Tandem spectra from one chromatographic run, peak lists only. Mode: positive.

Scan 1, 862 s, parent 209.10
>50%:
209.1536
15-50%:
209.1266

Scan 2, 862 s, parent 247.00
>50%:
247.1699

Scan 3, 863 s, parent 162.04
>50%:
73.0264

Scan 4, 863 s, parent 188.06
>50%:
101.9615

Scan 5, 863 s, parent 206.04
>50%:
73.0253

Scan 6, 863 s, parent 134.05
>50%:
64.9240

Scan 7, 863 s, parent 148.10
>50%:
148.0880

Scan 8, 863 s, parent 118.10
>50%:
58.0645
15-50%:
59.0697
<15%:
76.9369

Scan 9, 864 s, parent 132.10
>50%:
62.9275 / 103.9542

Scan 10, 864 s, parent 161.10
>50%:
161.0612

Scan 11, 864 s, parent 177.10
>50%:
65.0390 / 93.0713 / 105.0613 / 149.0203

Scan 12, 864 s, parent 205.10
>50%:
123.0800 / 149.0177

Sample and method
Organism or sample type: Mus musculus
Instrument: ABI Sciex 5600 TripleTOF
Preparation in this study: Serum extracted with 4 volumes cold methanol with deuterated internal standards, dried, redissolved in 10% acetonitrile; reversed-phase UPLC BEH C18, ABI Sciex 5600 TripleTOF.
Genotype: wild type
Material: serum
Treatment: none (chow diet)
Run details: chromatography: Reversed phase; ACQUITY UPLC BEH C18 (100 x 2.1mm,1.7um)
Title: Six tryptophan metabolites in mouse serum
